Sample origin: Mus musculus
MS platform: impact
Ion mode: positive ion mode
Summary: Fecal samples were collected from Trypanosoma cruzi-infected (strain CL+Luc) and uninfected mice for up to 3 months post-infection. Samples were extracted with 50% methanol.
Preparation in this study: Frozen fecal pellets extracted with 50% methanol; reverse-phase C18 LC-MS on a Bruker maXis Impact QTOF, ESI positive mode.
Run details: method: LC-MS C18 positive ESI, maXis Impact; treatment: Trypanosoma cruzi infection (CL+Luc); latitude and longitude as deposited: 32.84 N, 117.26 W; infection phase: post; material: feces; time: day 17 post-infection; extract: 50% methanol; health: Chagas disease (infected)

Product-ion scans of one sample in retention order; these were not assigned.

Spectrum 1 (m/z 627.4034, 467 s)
strong (>30%): 627.4030
weak (<5%): 99.0859 103.0441 117.0953 157.1080 175.1370 186.1283 205.1122 233.1788 255.1599 303.1414 313.2023 317.1795 331.2224 335.1948 361.1832 389.2570 419.2259 429.2754 447.2924 477.2675 478.2737 535.3132 591.3986 591.8986 593.3454 598.4025 598.9026

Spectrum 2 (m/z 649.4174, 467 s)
strong (>30%): 649.4167
medium (5-30%): 117.0964 175.1369 335.2592
weak (<5%): 87.0486 99.0839 103.0439 118.1013 131.0763 157.1093 163.1010 186.1265 233.1764 255.1601 313.2016 336.2659 347.1706 389.2581 405.2103 463.2507 471.3846 521.2972 579.3405 591.7201 620.4130 620.9163 637.3777 647.4181

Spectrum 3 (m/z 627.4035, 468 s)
strong (>30%): 627.4031
weak (<5%): 99.0866 103.0445 117.0958 157.1069 157.1272 175.1384 186.1275 205.1103 206.1147 233.1774 263.2416 295.2644 313.1990 317.1801 331.2097 335.1929 361.1867 371.2461 389.2535 419.2289 429.2845 477.2712 487.3196 535.3115 593.3550 598.4011 598.9092

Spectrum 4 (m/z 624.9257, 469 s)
strong (>30%): 263.2414 622.0290
medium (5-30%): 87.0511 99.0854 103.0443 117.0952 149.1364 157.1252 175.1376 233.1749 245.2288 264.2502 295.2676 296.2734 303.1412 313.2028 317.1794 335.1959 361.1849 419.2413 477.2660 535.3041 540.0051 593.3535 598.4055 621.4147 621.9174 623.0296

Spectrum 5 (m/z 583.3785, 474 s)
strong (>30%): 583.3766
medium (5-30%): 554.8738
weak (<5%): 99.0861 117.0586 117.0950 131.0741 175.1377 331.1780 331.2107 389.2155 447.2645 487.3234 505.3105 528.0187 554.3705 555.3718 563.3357 581.3503

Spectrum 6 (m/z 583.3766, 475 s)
strong (>30%): 583.3768
weak (<5%): 117.0601 117.0961 175.1390 301.1572 331.2133 389.2164 447.2605 505.3022 528.0150 554.3753 563.3424

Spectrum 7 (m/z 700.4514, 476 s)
strong (>30%): 700.4505
medium (5-30%): 117.0966
weak (<5%): 87.0512 99.0863 103.0446 108.0916 131.0770 137.1107 157.1114 175.1385 184.0772 186.1291 233.1768 313.1984 333.1531 389.2538 391.1981 449.2361 505.3397 507.2791 565.3248 623.3609 624.3748 664.4346 671.4562 671.9573 681.4062 682.4078

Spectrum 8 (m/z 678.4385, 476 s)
strong (>30%): 678.4372
medium (5-30%): 117.0962 175.1368
weak (<5%): 87.0472 99.0838 103.0445 108.0933 118.1004 131.0751 133.0897 137.1092 157.1131 157.1272 163.1007 186.1263 233.1771 255.1647 291.2217 313.2023 347.1715 371.2387 389.2555 463.2610 521.3117 637.3874 642.9349 649.4290 676.4281

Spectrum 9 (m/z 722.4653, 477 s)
strong (>30%): 722.4658
medium (5-30%): 117.0960
weak (<5%): 99.0861 103.0452 115.0781 131.0734 133.0884 157.1071 175.1370 176.1436 186.1282 215.1497 233.1779 255.1581 313.2028 371.2419 377.1805 389.2542 429.2811 447.2955 493.2676 505.3355 551.3063 609.3652 610.3469 627.4527 667.3871 693.4573

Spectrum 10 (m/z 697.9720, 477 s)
strong (>30%): 117.0963 157.1095 175.1378 186.1279 389.2555 671.4514 694.4676 694.9632
medium (5-30%): 81.0367 87.0497 99.0877 115.0790 133.0913 147.0682 233.1781 313.2021 331.2173 335.2608 371.2441 447.3019 507.2808 565.3254 621.4202 623.3627 624.3644 671.9438 681.4150 695.4633

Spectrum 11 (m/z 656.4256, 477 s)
strong (>30%): 656.4241
medium (5-30%): 117.0959
weak (<5%): 99.0844 103.0422 131.0736 147.0703 157.1287 175.1365 177.1190 186.1282 205.1082 233.1784 255.1623 313.2060 331.2108 361.1867 429.2867 447.2878 535.3115 593.3488 596.0681 596.3959 620.4148 621.4058 627.4219 651.3915 652.3938 653.3788

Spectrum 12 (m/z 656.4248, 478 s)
strong (>30%): 656.4229
medium (5-30%): 117.0964
weak (<5%): 87.0500 99.0870 103.0438 108.0923 131.0753 147.0706 157.1087 157.1258 175.1389 233.1792 303.1460 313.2038 331.2115 361.1881 389.2525 419.2268 429.2843 477.2716 505.3333 535.3120 593.3509 596.7342 627.4185 627.9222 651.3938 652.3918

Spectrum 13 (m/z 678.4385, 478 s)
strong (>30%): 678.4388
medium (5-30%): 175.1370
weak (<5%): 87.0489 99.0861 103.0448 117.0956 131.0744 157.1070 165.0874 186.1278 215.1496 233.1764 255.1577 313.2016 331.2122 347.1692 389.2509 405.2132 429.2847 447.2942 463.2528 521.2922 522.2888 579.3324 637.3832 649.4443 649.9351 675.4283

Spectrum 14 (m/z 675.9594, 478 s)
strong (>30%): 103.0442 117.0958 175.1370 186.1307 233.1789 347.1654 521.2950 649.4345 649.9369 672.4463 672.9517
medium (5-30%): 99.0845 108.0889 118.1007 131.0755 133.0913 157.1111 163.1007 165.0888 176.1417 234.1813 367.1900 389.2538 447.2918 463.2531 579.3343 637.3720 673.4417

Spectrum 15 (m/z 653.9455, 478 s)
strong (>30%): 99.0860 117.0957 157.1283 175.1373 233.1764 361.1856 419.2278 477.2676 593.3519 627.4205 650.4392 651.3982
medium (5-30%): 87.0501 103.0452 115.0816 131.0740 137.1129 157.1077 186.1284 205.1127 313.2029 331.2194 389.2558 447.2939 535.3092 596.3973 627.9242 651.0781

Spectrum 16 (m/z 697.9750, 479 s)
strong (>30%): 694.4676 694.9619
medium (5-30%): 87.0506 99.0851 103.0427 115.0805 117.0963 118.1020 131.0754 157.1074 157.1316 158.0792 175.1373 186.1266 233.1785 333.1591 367.1946 389.2488 391.2025 447.2985 449.2381 507.2824 565.3223 623.3686 671.4423 671.9537 681.4048 695.4618

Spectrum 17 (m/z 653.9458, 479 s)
strong (>30%): 87.0510 103.0446 117.0961 175.1370 233.1762 313.2031 361.1850 419.2229 477.2716 593.3512
medium (5-30%): 99.0853 108.0898 115.0811 147.0686 157.1104 176.1407 205.1092 255.1590 331.2112 389.2538 447.2948 535.3154 627.4204 627.9199 650.4399 650.9354 651.3961 652.3968

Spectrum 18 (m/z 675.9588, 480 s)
strong (>30%): 117.0961 233.1767 672.4518
medium (5-30%): 99.0859 103.0447 131.0744 133.0911 157.1084 157.1282 175.1370 186.1269 255.1578 291.2220 331.2119 347.1750 371.2397 389.2581 447.2966 463.2441 505.3376 521.2959 579.3358 637.3715 649.4337 649.9394 672.9516 673.4590 674.4256

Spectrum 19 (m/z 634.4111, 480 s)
strong (>30%): 634.4102
medium (5-30%): 117.0963
weak (<5%): 87.0503 99.0882 103.0426 108.0903 137.1085 157.1108 175.1382 215.1690 233.1733 313.1996 371.2449 375.2052 389.2572 433.2418 447.2942 491.2820 492.2837 549.3319 550.3373 577.0456 598.9011 605.4128 605.9131 607.3685 631.4032 631.4426

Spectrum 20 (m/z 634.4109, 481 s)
strong (>30%): 634.4114
weak (<5%): 81.0376 87.0507 99.0860 103.0455 115.0803 117.0953 157.1287 161.0851 175.1384 176.1389 233.1822 313.2005 317.1593 331.2121 353.2332 375.2031 389.2519 433.2407 491.2833 549.3286 550.3306 605.4012 605.9029 606.4109 607.3724 608.3737 631.4084

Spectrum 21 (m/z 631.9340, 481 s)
strong (>30%): 87.0499 115.0796 117.0957 161.0855 175.1376 186.1293 291.2240 375.1990 389.2531 433.2415 549.3322 605.4131 607.3654 628.4184 628.9266 629.4391
medium (5-30%): 99.0868 103.0440 108.0891 133.0917 157.1120 157.1216 233.1790 313.2013 415.2502 491.2810 598.4003 605.9120

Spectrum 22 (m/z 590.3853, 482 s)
strong (>30%): 554.3763 590.3837
medium (5-30%): 131.0729 532.6868 554.8755 555.3763
weak (<5%): 87.0519 99.0844 175.1368 389.2605 403.2250 554.7654 587.3963

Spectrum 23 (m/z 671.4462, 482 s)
strong (>30%): 671.4468
medium (5-30%): 115.0804 117.0970 131.0733 634.4133 634.9181 667.9210 668.4038
weak (<5%): 87.0508 103.0795 133.0892 157.1082 175.1349 193.1246 233.1766 371.2496 375.2004 505.3387 565.3557 579.3424 611.0750 635.4181 637.3749 661.4503 669.3887 669.4366 669.7491

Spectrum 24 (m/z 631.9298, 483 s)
strong (>30%): 117.0963 628.4257 628.9245
medium (5-30%): 87.0490 103.0443 175.1362 233.1809 299.1487 375.2014 376.2011 389.2490 433.2446 577.0383 605.4045 607.3659 629.3991 630.4236

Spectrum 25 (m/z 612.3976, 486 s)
strong (>30%): 612.3990
medium (5-30%): 117.0961 583.3972
weak (<5%): 95.0946 117.0589 131.0780 175.1398 184.0796 233.1782 313.1993 331.1784 331.2098 335.1648 371.2113 389.2211 447.2554 448.2550 485.3567 505.2932 505.3307 563.3449 583.9103 609.3469 610.3757

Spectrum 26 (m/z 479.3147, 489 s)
strong (>30%): 165.0949 479.3141
medium (5-30%): 95.0925 109.1074 133.1057 135.1210 159.1199 175.1130 191.1106 197.0829 205.1239 321.2798 331.2700 414.3484 451.3447 477.2968

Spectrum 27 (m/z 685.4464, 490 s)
strong (>30%): 685.4446
medium (5-30%): 117.0968
weak (<5%): 87.0519 89.0651 103.0434 131.0752 157.1051 157.1289 172.0952 175.1371 186.1278 205.1126 233.1803 313.2010 361.1860 389.2515 419.2289 429.2875 477.2654 478.2740 505.3311 535.3070 593.3525 594.3625 651.3992 656.4343 656.9422 683.4407

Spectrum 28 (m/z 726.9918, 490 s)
strong (>30%): 117.0968 157.1279 175.1365 681.4141 723.4850 723.9835
medium (5-30%): 99.0861 103.0434 108.0913 115.0799 131.0760 147.0703 157.1089 176.1409 233.1754 253.1333 255.1541 333.1543 389.2506 391.1953 447.2982 507.2761 565.3185 623.3660 700.4801 722.9848 724.4808 725.4511

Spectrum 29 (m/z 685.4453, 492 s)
strong (>30%): 685.4458
medium (5-30%): 117.0964 175.1372
weak (<5%): 81.0371 87.0513 103.0454 115.0793 147.0712 157.1065 157.1267 186.1297 205.1104 233.1776 303.1522 313.2037 331.2106 361.1886 374.1073 389.2531 419.2285 447.2957 477.2714 505.3300 535.3062 593.3527 651.3889 656.4412 656.9440

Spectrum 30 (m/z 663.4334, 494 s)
strong (>30%): 663.4312
medium (5-30%): 117.0972
weak (<5%): 99.0877 103.0453 115.0792 157.1079 161.0884 175.1366 186.1281 233.1776 255.1626 313.2058 317.1543 331.2116 375.2038 389.2527 433.2457 447.2825 491.2855 492.2872 493.2952 549.3275 607.3704 634.4179 634.9221 638.4886 660.4233 661.4606
